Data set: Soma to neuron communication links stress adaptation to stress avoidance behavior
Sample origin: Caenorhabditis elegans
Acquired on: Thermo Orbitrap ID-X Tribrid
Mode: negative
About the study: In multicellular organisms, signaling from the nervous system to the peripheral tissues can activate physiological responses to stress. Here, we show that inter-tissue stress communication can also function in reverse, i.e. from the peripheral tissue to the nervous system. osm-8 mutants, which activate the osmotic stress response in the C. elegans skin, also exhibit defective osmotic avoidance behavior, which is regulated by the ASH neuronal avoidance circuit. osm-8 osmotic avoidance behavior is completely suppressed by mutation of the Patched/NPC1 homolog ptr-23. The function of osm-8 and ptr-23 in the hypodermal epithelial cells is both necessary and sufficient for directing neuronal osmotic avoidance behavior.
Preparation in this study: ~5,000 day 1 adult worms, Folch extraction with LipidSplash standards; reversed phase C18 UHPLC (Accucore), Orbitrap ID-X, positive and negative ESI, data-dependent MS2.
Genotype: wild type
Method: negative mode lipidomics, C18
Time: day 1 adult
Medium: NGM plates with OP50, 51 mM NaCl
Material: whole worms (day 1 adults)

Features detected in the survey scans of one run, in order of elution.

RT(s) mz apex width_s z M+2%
227 643.1554 5.4e4 20 - -
227 429.2852 5.4e4 20 - -
227 349.1864 5.1e4 15 - -
227 441.2228 4.9e4 6 - -
227 485.3842 4.8e4 33 - -
227 497.3477 4.7e4 9 - -
227 545.2961 4.7e4 15 - -
227 597.4733 4.5e4 23 - -
227 328.2573 4.5e4 11 - -
228 676.3797 2.8e5 6 - -
228 548.4164 1.5e5 6 - -
228 423.2725 1.2e5 8 - -
228 481.3893 1.1e5 46 - -
228 692.4130 9.9e4 14 - -
228 567.4624 8.3e4 12 - -
228 520.3040 6.0e4 9 - -
228 627.4475 4.6e4 18 - -
230 563.3522 6.3e4 8 - -
233 427.3059 1.3e5 12 - -
233 575.3443 6.3e4 32 - -
234 358.2958 1.8e5 5 - -
234 574.3121 1.7e5 6 - -
234 309.2044 1.5e5 8 - -
234 341.3057 8.8e4 37 - -
234 309.2797 8.3e4 12 - -
234 553.4470 7.6e4 49 - -
234 337.2746 7.1e4 14 - -
234 910.5435 5.6e4 32 - -
234 341.1232 5.1e4 49 - -
236 303.2442 2.5e5 8 - -
236 439.1822 8.6e4 9 - -
236 511.4363 7.9e4 53 - -
236 527.3585 7.8e4 14 - -
236 577.2861 5.7e4 11 - -
236 449.3630 4.6e4 14 - -
237 467.2388 1.7e5 8 - -
237 607.4729 9.7e4 12 - -
237 515.2492 5.5e4 27 - -
239 303.2419 2.6e5 9 - -
239 451.3788 1.3e5 40 - -
